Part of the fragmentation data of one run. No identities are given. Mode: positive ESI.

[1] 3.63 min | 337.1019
137.969 Th, 438;
247.073 Th, 348;
248.075 Th, 268;
261.130 Th, 268;
264.981 Th, 170;
268.084 Th, 205;
278.146 Th, 393;
309.334 Th, 312;
321.258 Th, 357;
337.103 Th, 1000

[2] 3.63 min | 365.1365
94.954 Th, 179;
101.061 Th, 169;
121.027 Th, 114;
184.866 Th, 153;
270.907 Th, 136;
277.761 Th, 166;
343.059 Th, 130;
345.893 Th, 114;
363.251 Th, 123;
365.137 Th, 1000

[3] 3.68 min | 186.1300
99.064 Th, 119;
110.069 Th, 133;
127.093 Th, 323;
145.102 Th, 269;
147.114 Th, 131;
163.114 Th, 1000;
164.121 Th, 237;
166.074 Th, 123;
181.119 Th, 237;
186.131 Th, 477

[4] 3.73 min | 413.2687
186.928 Th, 462;
209.116 Th, 302;
265.075 Th, 321;
276.955 Th, 274;
299.055 Th, 387;
327.048 Th, 340;
332.194 Th, 377;
371.092 Th, 415;
410.953 Th, 255;
413.266 Th, 1000

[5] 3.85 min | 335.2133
105.035 Th, 1000;
140.904 Th, 483;
146.984 Th, 124;
174.946 Th, 259;
269.105 Th, 449;
275.094 Th, 888;
307.132 Th, 360;
315.048 Th, 506

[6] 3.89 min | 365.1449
130.999 Th, 1000;
155.072 Th, 936;
231.096 Th, 681;
257.141 Th, 872;
267.055 Th, 745;
282.023 Th, 681;
344.048 Th, 808;
351.247 Th, 681;
356.820 Th, 745;
363.274 Th, 681

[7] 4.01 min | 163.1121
111.961 Th, 644;
113.960 Th, 517;
127.097 Th, 540;
128.052 Th, 621;
131.053 Th, 621;
132.970 Th, 517;
137.055 Th, 621;
141.051 Th, 655;
145.104 Th, 1000;
160.073 Th, 609

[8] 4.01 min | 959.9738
164.960 Th, 577;
175.977 Th, 464;
303.214 Th, 598;
391.125 Th, 412;
396.901 Th, 495;
405.103 Th, 423;
813.014 Th, 423;
820.465 Th, 423;
834.136 Th, 485;
959.965 Th, 1000

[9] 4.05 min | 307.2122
121.016 Th, 529;
137.009 Th, 1000;
171.019 Th, 421;
197.023 Th, 414;
223.119 Th, 564;
239.115 Th, 521;
241.123 Th, 450;
268.107 Th, 371;
289.202 Th, 857;
290.210 Th, 393

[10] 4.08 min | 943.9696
288.835 Th, 600;
466.837 Th, 583;
536.808 Th, 633;
556.093 Th, 683;
597.224 Th, 1000;
700.757 Th, 650;
771.909 Th, 750;
802.989 Th, 767;
847.758 Th, 733;
854.843 Th, 567

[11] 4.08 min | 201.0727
98.981 Th, 487;
106.986 Th, 453;
139.037 Th, 487;
140.951 Th, 350;
168.065 Th, 342;
172.063 Th, 367;
194.231 Th, 393;
195.827 Th, 350;
199.094 Th, 385;
201.072 Th, 1000

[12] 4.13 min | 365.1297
155.856 Th, 662;
168.975 Th, 581;
201.864 Th, 581;
220.903 Th, 662;
261.020 Th, 677;
263.128 Th, 871;
265.230 Th, 871;
300.082 Th, 1000;
305.113 Th, 662;
360.249 Th, 662

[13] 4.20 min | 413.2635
132.995 Th, 152;
173.014 Th, 161;
229.004 Th, 170;
243.051 Th, 211;
301.135 Th, 152;
352.835 Th, 166;
370.177 Th, 197;
397.349 Th, 269;
410.743 Th, 238;
413.266 Th, 1000

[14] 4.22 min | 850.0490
353.268 Th, 425;
524.252 Th, 406;
595.299 Th, 557;
675.974 Th, 434;
681.824 Th, 472;
697.010 Th, 594;
712.810 Th, 566;
801.281 Th, 406;
807.997 Th, 481;
850.042 Th, 1000

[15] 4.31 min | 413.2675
115.884 Th, 225;
233.913 Th, 271;
310.921 Th, 333;
326.199 Th, 78;
371.253 Th, 256;
409.103 Th, 93;
411.291 Th, 279;
413.263 Th, 1000

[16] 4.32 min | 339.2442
90.036 Th, 242;
150.982 Th, 373;
167.104 Th, 333;
183.038 Th, 320;
217.021 Th, 274;
250.069 Th, 242;
268.139 Th, 399;
291.239 Th, 255;
301.031 Th, 255;
337.106 Th, 1000

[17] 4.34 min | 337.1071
173.017 Th, 59;
206.963 Th, 59;
219.747 Th, 60;
241.143 Th, 60;
253.005 Th, 63;
273.080 Th, 68;
295.171 Th, 58;
317.171 Th, 62;
335.210 Th, 65;
337.107 Th, 1000

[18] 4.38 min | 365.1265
109.988 Th, 721;
205.138 Th, 1000;
210.076 Th, 574;
235.117 Th, 721;
244.997 Th, 786;
247.085 Th, 623;
251.191 Th, 819;
259.018 Th, 606;
264.722 Th, 688;
275.021 Th, 721

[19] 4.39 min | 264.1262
100.063 Th, 684;
115.072 Th, 719;
129.049 Th, 912;
151.024 Th, 807;
154.094 Th, 789;
172.995 Th, 1000;
230.954 Th, 825;
243.957 Th, 702;
244.925 Th, 719;
262.025 Th, 702

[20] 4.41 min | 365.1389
115.076 Th, 73;
213.089 Th, 88;
235.132 Th, 79;
248.053 Th, 76;
253.135 Th, 106;
273.972 Th, 71;
296.870 Th, 104;
299.682 Th, 79;
345.101 Th, 93;
365.136 Th, 1000

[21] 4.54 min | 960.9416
468.058 Th, 818;
628.874 Th, 781;
638.695 Th, 727;
646.951 Th, 1000;
801.286 Th, 818;
849.265 Th, 836;
879.015 Th, 746;
918.785 Th, 763;
945.877 Th, 799;
959.398 Th, 746

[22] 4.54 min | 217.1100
135.053 Th, 367;
162.822 Th, 320;
173.019 Th, 289;
195.977 Th, 188;
196.231 Th, 172;
204.946 Th, 203;
207.132 Th, 430;
215.083 Th, 1000;
215.135 Th, 242;
217.107 Th, 352

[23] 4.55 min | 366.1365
160.822 Th, 662;
232.041 Th, 662;
243.932 Th, 936;
251.046 Th, 726;
265.114 Th, 694;
304.872 Th, 1000;
305.175 Th, 726;
328.140 Th, 839;
345.060 Th, 678;
345.678 Th, 774

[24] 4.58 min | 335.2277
135.078 Th, 807;
140.987 Th, 579;
162.165 Th, 912;
208.250 Th, 684;
225.108 Th, 1000;
275.073 Th, 579;
297.065 Th, 667;
320.687 Th, 860;
332.034 Th, 562;
333.101 Th, 842

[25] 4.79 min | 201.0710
101.947 Th, 315;
150.980 Th, 402;
159.973 Th, 346;
166.999 Th, 378;
181.118 Th, 55;
182.963 Th, 157;
199.054 Th, 213;
199.113 Th, 339;
201.075 Th, 1000

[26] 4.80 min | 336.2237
95.089 Th, 593;
132.977 Th, 722;
145.098 Th, 648;
157.031 Th, 963;
227.129 Th, 778;
315.872 Th, 574;
320.288 Th, 667;
334.091 Th, 1000

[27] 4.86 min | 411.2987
129.054 Th, 1000;
240.173 Th, 820;
295.001 Th, 880;
297.000 Th, 920;
325.014 Th, 980;
325.208 Th, 1000;
328.122 Th, 920;
372.966 Th, 760;
396.136 Th, 900;
409.288 Th, 780

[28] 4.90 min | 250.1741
121.101 Th, 231;
123.085 Th, 260;
142.960 Th, 278;
165.126 Th, 237;
191.060 Th, 254;
203.905 Th, 249;
209.038 Th, 266;
217.120 Th, 396;
248.235 Th, 284;
250.176 Th, 1000

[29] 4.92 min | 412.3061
181.078 Th, 684;
183.070 Th, 1000;
297.065 Th, 702;
301.151 Th, 895;
303.109 Th, 632;
328.951 Th, 737;
366.265 Th, 772;
377.287 Th, 667;
410.190 Th, 912;
412.305 Th, 790

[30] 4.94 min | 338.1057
176.971 Th, 341;
223.139 Th, 415;
251.125 Th, 304;
272.876 Th, 319;
274.124 Th, 326;
284.706 Th, 444;
287.946 Th, 326;
316.073 Th, 304;
317.019 Th, 363;
338.109 Th, 1000

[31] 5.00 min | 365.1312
129.069 Th, 119;
182.191 Th, 130;
189.008 Th, 154;
212.259 Th, 78;
229.007 Th, 157;
264.243 Th, 116;
300.920 Th, 123;
321.222 Th, 130;
346.200 Th, 171;
365.130 Th, 1000

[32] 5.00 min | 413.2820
265.055 Th, 207;
315.204 Th, 153;
323.992 Th, 190;
345.674 Th, 219;
346.848 Th, 136;
393.281 Th, 136;
395.295 Th, 145;
397.317 Th, 169;
411.239 Th, 132;
411.302 Th, 1000

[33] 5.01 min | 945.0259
262.176 Th, 714;
318.921 Th, 946;
371.004 Th, 661;
486.591 Th, 1000;
735.951 Th, 946;
746.360 Th, 857;
764.175 Th, 1000;
853.127 Th, 803;
868.807 Th, 911;
893.955 Th, 821

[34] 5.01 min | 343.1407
105.037 Th, 310;
157.960 Th, 345;
163.077 Th, 1000;
164.074 Th, 269;
165.132 Th, 276;
198.114 Th, 317;
230.117 Th, 310;
243.995 Th, 324;
301.141 Th, 255;
341.241 Th, 324

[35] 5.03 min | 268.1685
143.107 Th, 771;
145.861 Th, 896;
211.107 Th, 729;
244.153 Th, 1000;
249.148 Th, 854;
249.255 Th, 604;
251.087 Th, 833;
251.203 Th, 792;
253.953 Th, 792;
266.165 Th, 688

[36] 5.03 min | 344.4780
91.053 Th, 430;
105.031 Th, 807;
140.961 Th, 438;
163.074 Th, 1000;
221.196 Th, 562;
227.993 Th, 316;
235.171 Th, 377;
312.745 Th, 474;
325.079 Th, 386;
328.114 Th, 377

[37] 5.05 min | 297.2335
161.095 Th, 591;
187.198 Th, 578;
236.939 Th, 605;
257.115 Th, 676;
258.252 Th, 634;
274.170 Th, 774;
276.978 Th, 620;
295.177 Th, 620;
295.202 Th, 620;
297.237 Th, 1000

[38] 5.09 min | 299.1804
123.122 Th, 83;
161.022 Th, 78;
231.997 Th, 75;
233.839 Th, 75;
241.087 Th, 80;
257.243 Th, 132;
258.176 Th, 75;
275.262 Th, 77;
281.241 Th, 69;
299.185 Th, 1000

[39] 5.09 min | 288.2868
99.058 Th, 297;
125.925 Th, 406;
176.114 Th, 239;
188.029 Th, 316;
195.072 Th, 335;
220.920 Th, 335;
241.149 Th, 290;
247.013 Th, 213;
286.149 Th, 219;
288.287 Th, 1000

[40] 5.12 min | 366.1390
213.095 Th, 227;
216.819 Th, 270;
293.140 Th, 319;
300.047 Th, 196;
305.147 Th, 276;
321.361 Th, 215;
332.103 Th, 227;
359.245 Th, 276;
364.211 Th, 282;
366.140 Th, 1000

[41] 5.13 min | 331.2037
105.033 Th, 257;
145.026 Th, 283;
149.056 Th, 1000;
196.208 Th, 39;
208.118 Th, 171;
233.116 Th, 303;
268.162 Th, 211;
274.912 Th, 224;
314.166 Th, 296;
329.190 Th, 349

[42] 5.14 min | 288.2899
133.981 Th, 167;
135.057 Th, 129;
141.067 Th, 143;
184.098 Th, 139;
223.177 Th, 139;
231.108 Th, 133;
251.067 Th, 146;
268.188 Th, 156;
268.302 Th, 139;
288.291 Th, 1000

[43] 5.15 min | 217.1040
103.955 Th, 269;
140.956 Th, 179;
142.111 Th, 234;
170.008 Th, 262;
199.146 Th, 193;
215.081 Th, 283;
217.102 Th, 1000

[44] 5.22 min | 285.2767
106.082 Th, 673;
135.052 Th, 636;
146.892 Th, 709;
153.053 Th, 691;
197.182 Th, 945;
209.110 Th, 854;
244.237 Th, 818;
268.256 Th, 891;
278.903 Th, 1000;
283.174 Th, 746

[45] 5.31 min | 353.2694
113.120 Th, 500;
137.056 Th, 478;
270.989 Th, 433;
275.067 Th, 500;
290.237 Th, 533;
293.181 Th, 511;
295.189 Th, 456;
333.282 Th, 478;
350.837 Th, 611;
351.216 Th, 1000

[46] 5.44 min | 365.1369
151.009 Th, 75;
203.161 Th, 65;
220.255 Th, 78;
233.088 Th, 75;
295.999 Th, 77;
323.953 Th, 67;
359.249 Th, 80;
363.205 Th, 70;
363.315 Th, 69;
365.136 Th, 1000

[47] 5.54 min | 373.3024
191.908 Th, 184;
195.097 Th, 192;
254.244 Th, 556;
264.200 Th, 168;
289.197 Th, 188;
300.140 Th, 168;
317.004 Th, 180;
367.741 Th, 176;
371.240 Th, 176;
373.305 Th, 1000

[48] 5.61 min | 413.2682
135.083 Th, 568;
205.078 Th, 484;
247.978 Th, 400;
269.958 Th, 400;
278.880 Th, 495;
353.298 Th, 474;
371.173 Th, 600;
373.085 Th, 516;
377.295 Th, 411;
411.310 Th, 1000

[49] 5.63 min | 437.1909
121.049 Th, 159;
166.100 Th, 196;
207.978 Th, 240;
241.804 Th, 162;
288.839 Th, 177;
291.952 Th, 203;
335.084 Th, 196;
412.204 Th, 181;
432.412 Th, 159;
437.194 Th, 1000

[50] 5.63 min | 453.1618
185.131 Th, 177;
257.147 Th, 143;
260.031 Th, 160;
364.029 Th, 177;
371.150 Th, 156;
382.112 Th, 156;
393.186 Th, 143;
411.885 Th, 164;
414.268 Th, 168;
453.167 Th, 1000

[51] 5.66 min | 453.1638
307.188 Th, 78;
343.173 Th, 96;
359.249 Th, 84;
362.246 Th, 89;
392.831 Th, 96;
397.305 Th, 100;
406.249 Th, 73;
414.255 Th, 100;
423.105 Th, 80;
453.167 Th, 1000

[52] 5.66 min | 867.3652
80.095 Th, 124;
227.945 Th, 116;
313.260 Th, 141;
437.188 Th, 171;
453.168 Th, 1000;
454.172 Th, 788;
456.181 Th, 289;
526.852 Th, 130;
557.925 Th, 143;
583.322 Th, 118

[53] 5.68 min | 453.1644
228.062 Th, 96;
311.188 Th, 96;
323.219 Th, 112;
355.126 Th, 118;
360.911 Th, 114;
373.766 Th, 100;
384.910 Th, 121;
407.253 Th, 91;
413.269 Th, 182;
453.167 Th, 1000

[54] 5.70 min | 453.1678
177.112 Th, 187;
213.174 Th, 217;
282.320 Th, 230;
321.079 Th, 170;
331.085 Th, 217;
332.938 Th, 281;
367.245 Th, 192;
409.151 Th, 170;
413.264 Th, 340;
453.168 Th, 1000

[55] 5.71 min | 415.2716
149.017 Th, 318;
219.055 Th, 333;
305.251 Th, 333;
331.204 Th, 386;
372.251 Th, 379;
374.721 Th, 341;
389.241 Th, 348;
397.190 Th, 409;
412.293 Th, 364;
413.263 Th, 1000

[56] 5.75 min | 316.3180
107.856 Th, 322;
149.058 Th, 586;
186.235 Th, 150;
275.169 Th, 200;
275.192 Th, 100;
276.948 Th, 257;
297.093 Th, 357;
304.174 Th, 343;
314.257 Th, 193;
316.317 Th, 1000

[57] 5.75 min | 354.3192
135.050 Th, 1000;
142.948 Th, 796;
181.083 Th, 722;
245.000 Th, 834;
259.941 Th, 741;
260.076 Th, 704;
265.172 Th, 704;
313.901 Th, 778;
323.212 Th, 815;
331.319 Th, 796

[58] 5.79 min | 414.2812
119.084 Th, 1000;
129.058 Th, 969;
187.781 Th, 739;
217.928 Th, 1000;
220.988 Th, 662;
229.076 Th, 662;
251.156 Th, 723;
281.143 Th, 785;
353.283 Th, 677;
397.198 Th, 693

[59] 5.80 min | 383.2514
232.855 Th, 661;
240.133 Th, 661;
241.022 Th, 631;
260.821 Th, 1000;
271.110 Th, 631;
321.243 Th, 631;
348.188 Th, 585;
360.253 Th, 800;
381.239 Th, 631;
381.319 Th, 723

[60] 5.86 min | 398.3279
195.167 Th, 481;
221.057 Th, 607;
233.073 Th, 607;
311.283 Th, 607;
319.658 Th, 531;
321.316 Th, 683;
379.301 Th, 924;
379.324 Th, 975;
380.317 Th, 506;
398.327 Th, 1000

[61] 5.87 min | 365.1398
123.950 Th, 774;
178.056 Th, 807;
181.190 Th, 710;
199.799 Th, 1000;
226.958 Th, 710;
240.139 Th, 790;
270.151 Th, 774;
331.867 Th, 677;
349.209 Th, 790;
356.898 Th, 693

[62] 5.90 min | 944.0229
255.773 Th, 646;
278.926 Th, 785;
330.983 Th, 646;
721.817 Th, 677;
737.507 Th, 708;
810.060 Th, 692;
841.516 Th, 723;
863.635 Th, 738;
882.684 Th, 1000;
918.732 Th, 738

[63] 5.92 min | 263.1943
135.052 Th, 912;
144.002 Th, 579;
179.051 Th, 614;
217.036 Th, 526;
220.929 Th, 579;
223.124 Th, 720;
241.158 Th, 982;
247.176 Th, 860;
261.036 Th, 790;
261.119 Th, 1000

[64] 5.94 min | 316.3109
149.058 Th, 1000;
163.036 Th, 433;
199.132 Th, 442;
284.216 Th, 490;
296.229 Th, 385;
296.297 Th, 461;
298.308 Th, 702;
299.082 Th, 644;
314.162 Th, 500;
314.243 Th, 433

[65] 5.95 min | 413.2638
199.161 Th, 350;
201.072 Th, 367;
242.895 Th, 350;
271.162 Th, 402;
330.198 Th, 385;
352.939 Th, 333;
359.275 Th, 350;
411.271 Th, 410;
411.310 Th, 632;
413.270 Th, 1000

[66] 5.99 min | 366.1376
137.054 Th, 398;
147.082 Th, 381;
217.112 Th, 424;
219.868 Th, 390;
243.112 Th, 466;
301.148 Th, 424;
309.200 Th, 365;
322.089 Th, 432;
323.226 Th, 365;
366.140 Th, 1000

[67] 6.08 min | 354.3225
111.114 Th, 925;
120.069 Th, 887;
195.067 Th, 849;
215.043 Th, 830;
243.016 Th, 962;
282.183 Th, 905;
303.206 Th, 1000;
326.026 Th, 830;
351.314 Th, 830;
352.210 Th, 943

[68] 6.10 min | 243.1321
113.056 Th, 641;
142.019 Th, 703;
156.147 Th, 703;
163.842 Th, 672;
184.184 Th, 672;
191.137 Th, 781;
197.185 Th, 1000;
225.132 Th, 703;
225.171 Th, 953;
225.219 Th, 656

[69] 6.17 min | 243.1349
97.099 Th, 75;
140.003 Th, 90;
154.970 Th, 70;
187.160 Th, 73;
197.181 Th, 73;
215.125 Th, 77;
221.148 Th, 108;
223.136 Th, 80;
239.089 Th, 78;
243.136 Th, 1000

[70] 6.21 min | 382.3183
193.887 Th, 768;
245.149 Th, 804;
268.208 Th, 750;
283.884 Th, 857;
323.083 Th, 857;
323.233 Th, 875;
341.237 Th, 839;
351.165 Th, 1000;
359.328 Th, 839;
363.315 Th, 1000

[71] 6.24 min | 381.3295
129.042 Th, 292;
141.091 Th, 270;
147.020 Th, 241;
204.915 Th, 328;
237.101 Th, 365;
271.153 Th, 292;
277.210 Th, 248;
294.943 Th, 277;
359.222 Th, 248;
381.325 Th, 1000

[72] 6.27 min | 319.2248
121.040 Th, 536;
156.010 Th, 361;
205.225 Th, 330;
219.025 Th, 371;
221.151 Th, 351;
271.936 Th, 423;
278.950 Th, 464;
307.108 Th, 619;
317.214 Th, 505;
319.229 Th, 1000

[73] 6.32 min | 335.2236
111.005 Th, 780;
153.159 Th, 840;
193.087 Th, 760;
209.113 Th, 620;
215.768 Th, 820;
220.882 Th, 360;
221.148 Th, 1000;
250.192 Th, 920;
284.210 Th, 600;
333.214 Th, 780

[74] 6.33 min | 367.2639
155.096 Th, 177;
156.025 Th, 155;
275.113 Th, 190;
297.089 Th, 194;
299.169 Th, 172;
308.875 Th, 211;
341.240 Th, 155;
347.185 Th, 164;
349.221 Th, 181;
365.135 Th, 1000

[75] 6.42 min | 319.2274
121.108 Th, 635;
135.052 Th, 731;
147.044 Th, 654;
179.066 Th, 750;
253.968 Th, 1000;
289.929 Th, 385;
290.919 Th, 558;
317.203 Th, 1000

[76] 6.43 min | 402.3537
181.091 Th, 194;
241.937 Th, 219;
274.153 Th, 194;
283.260 Th, 595;
284.267 Th, 194;
288.213 Th, 190;
291.150 Th, 211;
385.195 Th, 207;
400.178 Th, 211;
402.357 Th, 1000

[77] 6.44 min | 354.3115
122.994 Th, 419;
177.045 Th, 428;
225.141 Th, 390;
295.283 Th, 419;
295.318 Th, 428;
306.118 Th, 400;
331.191 Th, 495;
331.303 Th, 1000;
335.211 Th, 419;
352.229 Th, 505

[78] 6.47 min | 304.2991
119.025 Th, 264;
125.056 Th, 256;
137.008 Th, 264;
152.997 Th, 400;
180.230 Th, 408;
205.106 Th, 408;
238.978 Th, 440;
244.137 Th, 320;
262.182 Th, 272;
289.201 Th, 1000

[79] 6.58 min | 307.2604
121.013 Th, 724;
137.006 Th, 1000;
156.057 Th, 845;
196.038 Th, 879;
204.086 Th, 845;
289.191 Th, 758;
289.202 Th, 845;
289.283 Th, 982;
305.199 Th, 741;
305.257 Th, 931

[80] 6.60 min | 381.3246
87.044 Th, 434;
129.051 Th, 1000;
145.042 Th, 743;
184.100 Th, 345;
210.910 Th, 434;
300.909 Th, 425;
313.058 Th, 389;
342.333 Th, 389;
363.315 Th, 425;
381.328 Th, 858

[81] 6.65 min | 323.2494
101.061 Th, 368;
101.955 Th, 322;
105.953 Th, 342;
179.069 Th, 263;
197.077 Th, 316;
208.880 Th, 303;
267.251 Th, 270;
277.181 Th, 276;
321.233 Th, 756;
323.253 Th, 1000

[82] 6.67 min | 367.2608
121.119 Th, 111;
148.925 Th, 123;
195.212 Th, 161;
281.151 Th, 120;
301.169 Th, 145;
302.227 Th, 111;
329.211 Th, 117;
330.191 Th, 125;
347.738 Th, 153;
365.136 Th, 1000

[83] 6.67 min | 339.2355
249.179 Th, 251;
266.109 Th, 218;
280.241 Th, 201;
301.148 Th, 235;
325.247 Th, 201;
336.682 Th, 229;
337.104 Th, 1000;
337.205 Th, 352;
337.245 Th, 229;
337.325 Th, 346

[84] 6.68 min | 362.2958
129.124 Th, 446;
159.973 Th, 543;
181.115 Th, 467;
197.054 Th, 435;
226.956 Th, 457;
250.113 Th, 522;
267.872 Th, 435;
300.892 Th, 565;
348.243 Th, 446;
362.296 Th, 1000

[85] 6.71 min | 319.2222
140.107 Th, 176;
230.123 Th, 172;
235.944 Th, 183;
237.022 Th, 148;
256.178 Th, 190;
270.933 Th, 155;
275.153 Th, 183;
317.107 Th, 141;
317.209 Th, 137;
319.221 Th, 1000

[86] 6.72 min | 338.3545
177.987 Th, 700;
181.094 Th, 983;
193.112 Th, 667;
228.240 Th, 1000;
253.918 Th, 667;
279.213 Th, 817;
280.851 Th, 817;
293.362 Th, 783;
321.236 Th, 767;
336.305 Th, 667

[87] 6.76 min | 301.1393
153.164 Th, 117;
188.914 Th, 117;
208.943 Th, 111;
211.051 Th, 128;
223.210 Th, 145;
245.073 Th, 120;
258.252 Th, 154;
267.152 Th, 117;
273.103 Th, 134;
301.140 Th, 1000

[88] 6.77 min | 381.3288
91.057 Th, 203;
111.040 Th, 144;
158.962 Th, 154;
221.186 Th, 128;
251.857 Th, 164;
299.905 Th, 190;
302.088 Th, 157;
340.365 Th, 141;
369.763 Th, 184;
381.326 Th, 1000

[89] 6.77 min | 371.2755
194.889 Th, 500;
240.969 Th, 475;
302.147 Th, 398;
311.286 Th, 475;
329.189 Th, 782;
355.068 Th, 590;
368.422 Th, 1000;
369.268 Th, 782;
369.318 Th, 551;
369.413 Th, 539

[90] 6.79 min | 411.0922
301.146 Th, 143;
302.150 Th, 178;
316.930 Th, 96;
336.762 Th, 101;
353.276 Th, 165;
371.223 Th, 105;
389.104 Th, 103;
395.348 Th, 105;
405.275 Th, 96;
411.091 Th, 1000

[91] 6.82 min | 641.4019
163.104 Th, 258;
294.946 Th, 246;
297.203 Th, 188;
313.291 Th, 221;
367.268 Th, 180;
504.830 Th, 172;
529.272 Th, 193;
531.793 Th, 205;
639.408 Th, 1000;
639.470 Th, 188

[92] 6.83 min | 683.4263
190.963 Th, 153;
213.083 Th, 171;
226.954 Th, 200;
237.098 Th, 211;
277.227 Th, 153;
339.100 Th, 156;
438.994 Th, 189;
515.362 Th, 167;
653.620 Th, 178;
683.429 Th, 1000

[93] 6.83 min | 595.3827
170.939 Th, 488;
287.150 Th, 500;
366.136 Th, 476;
413.142 Th, 500;
509.289 Th, 1000;
510.264 Th, 524;
510.858 Th, 561;
549.130 Th, 537;
593.620 Th, 488;
595.386 Th, 927

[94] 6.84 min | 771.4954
284.911 Th, 243;
286.988 Th, 174;
372.170 Th, 200;
391.337 Th, 255;
445.258 Th, 238;
449.367 Th, 196;
493.154 Th, 217;
701.937 Th, 179;
764.367 Th, 170;
771.486 Th, 1000

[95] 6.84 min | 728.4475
189.120 Th, 271;
226.955 Th, 278;
254.238 Th, 271;
337.111 Th, 1000;
371.161 Th, 286;
413.264 Th, 314;
572.889 Th, 314;
618.505 Th, 286;
670.169 Th, 321;
714.309 Th, 286

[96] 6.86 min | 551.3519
115.996 Th, 190;
262.134 Th, 182;
265.175 Th, 212;
309.169 Th, 190;
330.965 Th, 182;
417.942 Th, 203;
465.079 Th, 234;
465.246 Th, 268;
526.989 Th, 203;
551.358 Th, 1000

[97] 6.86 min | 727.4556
189.054 Th, 280;
217.085 Th, 273;
243.134 Th, 280;
413.195 Th, 248;
418.174 Th, 280;
442.294 Th, 267;
442.964 Th, 236;
587.786 Th, 261;
709.370 Th, 248;
727.452 Th, 1000

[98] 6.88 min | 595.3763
149.071 Th, 73;
200.105 Th, 70;
279.192 Th, 68;
295.226 Th, 68;
319.230 Th, 73;
509.276 Th, 167;
528.210 Th, 73;
560.890 Th, 77;
592.326 Th, 70;
595.381 Th, 1000

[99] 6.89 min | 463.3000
127.038 Th, 138;
231.072 Th, 149;
337.189 Th, 152;
351.318 Th, 131;
353.200 Th, 156;
392.148 Th, 142;
423.171 Th, 138;
460.275 Th, 135;
461.390 Th, 135;
463.300 Th, 1000

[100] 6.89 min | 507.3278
199.090 Th, 123;
229.245 Th, 140;
323.258 Th, 127;
369.281 Th, 120;
391.203 Th, 140;
397.027 Th, 120;
415.001 Th, 153;
442.319 Th, 153;
504.199 Th, 153;
507.329 Th, 1000

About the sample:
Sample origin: Homo sapiens
Instrument: maXis
Material: skin swab
Data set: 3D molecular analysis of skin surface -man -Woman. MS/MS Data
